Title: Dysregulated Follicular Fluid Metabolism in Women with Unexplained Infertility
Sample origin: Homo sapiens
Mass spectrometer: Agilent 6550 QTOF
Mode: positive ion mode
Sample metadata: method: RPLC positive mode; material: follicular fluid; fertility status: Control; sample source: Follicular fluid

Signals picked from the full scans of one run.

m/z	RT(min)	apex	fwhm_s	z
429.184	6.41	1.1e4	46	1
469.321	6.41	1.1e4	24	-
449.263	6.41	9.8e3	18	-
457.237	6.41	7.5e3	27	-
564.303	6.41	5.9e3	22	-
309.203	6.41	5.6e3	18	-
237.158	6.41	4.9e3	28	-
251.173	6.41	4.8e3	72	-
205.155	6.41	4.5e3	35	-
475.245	6.41	4.3e3	13	-
201.124	6.41	3.1e3	24	-
163.146	6.41	2.8e3	18	-
358.196	6.46	2.0e4	28	-
253.191	6.46	2.0e4	30	1
477.163	6.46	1.9e4	13	1
475.084	6.46	1.7e4	13	-
473.215	6.46	1.6e4	33	-
182.187	6.46	1.5e4	18	-
473.086	6.46	1.4e4	13	-
287.197	6.46	1.2e4	28	-
522.221	6.46	1.1e4	10	-
498.159	6.46	8.7e3	13	-
355.219	6.46	8.6e3	15	-
458.290	6.46	6.7e3	18	-
378.293	6.46	6.3e3	18	-
469.177	6.46	5.6e3	72	-
249.110	6.46	5.0e3	108	-
169.098	6.46	4.9e3	28	-
211.143	6.46	4.3e3	30	-
521.284	6.46	4.2e3	15	-
223.139	6.46	4.1e3	13	-
259.166	6.46	3.6e3	34	-
183.114	6.46	3.4e3	28	-
376.999	6.51	1.8e4	18	-
330.220	6.51	1.7e4	37	-
360.269	6.51	1.3e4	24	-
768.528	6.51	1.1e4	21	1
411.246	6.51	9.4e3	27	-
378.997	6.51	8.9e3	21	-
375.001	6.51	8.0e3	18	-
233.160	6.51	7.1e3	18	-
457.295	6.51	5.9e3	12	-
175.145	6.51	5.3e3	68	-
458.323	6.51	5.3e3	28	-
256.847	6.51	5.2e3	24	-
683.420	6.51	5.1e3	18	-
363.207	6.51	5.0e3	26	-
197.128	6.51	4.0e3	24	-
512.079	6.57	1.9e4	15	-
699.398	6.57	1.5e4	21	1
428.278	6.57	1.5e4	26	-
358.261	6.57	1.3e4	15	-
200.198	6.57	1.2e4	28	-
490.316	6.57	1.2e4	21	-
170.188	6.57	1.2e4	15	-
622.308	6.57	6.9e3	27	-
350.201	6.57	6.1e3	19	-
221.115	6.57	5.5e3	44	-
362.754	6.57	5.4e3	27	2
564.237	6.57	4.5e3	22	-
373.173	6.57	4.4e3	19	-
374.283	6.57	3.6e3	37	-
222.133	6.57	3.6e3	13	-
447.286	6.62	1.7e4	15	1
331.126	6.62	1.5e4	32	1
488.337	6.62	1.2e4	20	-
425.305	6.62	1.2e4	18	-
442.331	6.62	1.0e4	18	-
493.282	6.62	8.5e3	12	-
434.775	6.62	7.8e3	25	2
567.355	6.62	7.5e3	35	-
488.300	6.62	7.0e3	31	-
219.146	6.62	4.0e3	22	-
522.297	6.66	1.7e4	12	-
472.202	6.66	9.6e3	13	-
479.238	6.66	9.5e3	12	-
604.346	6.66	7.2e3	12	-
740.281	6.66	4.6e3	16	-
214.213	6.66	4.2e3	25	-
323.217	6.66	3.3e3	35	-
350.168	6.72	1.9e4	32	-
545.169	6.72	1.3e4	13	-
543.171	6.72	1.2e4	13	-
643.408	6.72	1.0e4	21	-
330.259	6.72	9.5e3	34	-
519.109	6.72	8.6e3	13	-
491.213	6.72	8.4e3	13	-
155.152	6.72	7.4e3	21	-
122.095	6.72	6.1e3	21	-
352.166	6.72	5.9e3	32	-
322.208	6.72	5.8e3	16	-
502.315	6.72	5.6e3	18	-
502.350	6.72	5.4e3	22	-
542.183	6.72	5.3e3	13	-
458.243	6.72	4.7e3	31	-
100.078	6.72	3.9e3	105	-
473.261	6.72	3.6e3	13	-
518.345	6.77	1.9e4	13	-
290.265	6.77	1.6e4	38	1
486.260	6.77	1.5e4	41	1
399.320	6.77	1.5e4	32	1
523.302	6.77	1.1e4	15	-
644.442	6.77	1.0e4	25	1
534.341	6.77	1.0e4	16	-
500.295	6.77	4.1e3	28	-
406.780	6.77	4.0e3	13	-
147.062	6.77	3.7e3	22	-
292.223	6.77	3.7e3	16	-
495.141	6.77	3.6e3	22	-
151.073	6.77	3.5e3	32	-
301.210	6.77	3.4e3	20	-
263.124	6.77	3.3e3	19	-
293.171	6.77	3.2e3	22	-
309.197	6.77	2.9e3	12	-
107.084	6.84	2.0e4	41	-
556.104	6.84	1.4e4	12	-
104.060	6.84	1.1e4	38	-
441.203	6.84	8.9e3	47	1
283.093	6.84	8.7e3	34	-
490.270	6.84	5.7e3	57	-
366.259	6.84	5.7e3	50	-
823.365	6.84	4.8e3	20	-
696.455	6.84	3.6e3	12	-
193.120	6.84	3.6e3	35	-
224.198	6.84	3.1e3	12	-
424.299	6.84	3.1e3	18	-
532.284	6.84	3.1e3	12	-
743.423	6.84	2.9e3	13	-
851.387	6.88	2.0e4	19	1
149.094	6.88	2.0e4	34	-
201.050	6.88	1.9e4	28	-
103.053	6.88	1.9e4	44	-
438.315	6.88	1.4e4	16	1
414.223	6.88	1.3e4	16	-
532.361	6.88	1.3e4	16	-
133.063	6.88	1.2e4	47	-
553.313	6.88	6.9e3	12	-
227.080	6.88	6.4e3	22	-
102.045	6.88	5.6e3	50	-
882.449	6.88	5.4e3	26	-
499.157	6.88	5.2e3	29	-
372.215	6.88	3.5e3	16	-
221.151	6.88	3.4e3	41	-
319.221	6.88	2.7e3	12	-
277.074	6.92	1.1e4	26	-
546.373	6.92	6.1e3	16	-
200.234	6.92	5.9e3	28	-
489.129	6.92	4.8e3	29	-
386.226	6.92	3.9e3	37	-
373.123	6.92	3.8e3	41	-
129.053	6.92	3.7e3	29	-
531.279	6.92	3.3e3	16	-
173.092	6.92	3.3e3	38	-
562.372	6.99	1.6e4	16	-
254.244	6.99	1.5e4	34	-
311.196	6.99	1.2e4	29	-
567.328	6.99	8.1e3	13	-
478.289	6.99	6.4e3	37	-
441.783	6.99	6.3e3	25	2
161.094	6.99	5.3e3	72	-
405.200	6.99	4.4e3	25	-
207.171	6.99	4.4e3	138	-
440.203	6.99	3.9e3	32	-
374.190	6.99	3.3e3	12	-
341.172	6.99	3.3e3	13	-
544.358	6.99	3.0e3	16	-
305.169	6.99	3.0e3	16	-
713.413	7.03	1.5e4	21	1
576.386	7.03	1.3e4	16	-
351.210	7.03	1.2e4	38	-
516.331	7.03	1.1e4	16	-
311.219	7.03	1.1e4	29	-
604.127	7.03	1.1e4	13	-
600.130	7.03	1.1e4	13	-
343.289	7.03	8.9e3	26	-
597.332	7.03	8.4e3	25	-
244.260	7.03	7.8e3	35	-
153.136	7.03	7.0e3	15	-
240.229	7.03	6.4e3	31	-
578.392	7.03	6.0e3	19	-
500.372	7.03	5.0e3	16	-
403.133	7.03	5.0e3	25	-
384.191	7.03	4.8e3	12	-
322.233	7.03	4.4e3	34	-
716.411	7.03	4.1e3	21	-
173.078	7.03	3.8e3	18	-
427.275	7.03	3.7e3	45	-
285.184	7.03	3.7e3	31	-
291.031	7.10	1.4e4	25	-
339.225	7.10	1.1e4	24	-
288.285	7.10	1.1e4	26	-
442.150	7.10	1.1e4	42	-
340.250	7.10	7.9e3	19	-
118.960	7.10	7.6e3	29	-
445.207	7.10	7.2e3	37	-
209.197	7.10	7.2e3	22	-
362.299	7.10	5.2e3	75	-
374.274	7.10	4.8e3	87	-
189.161	7.10	4.7e3	83	-
337.073	7.10	4.4e3	12	-
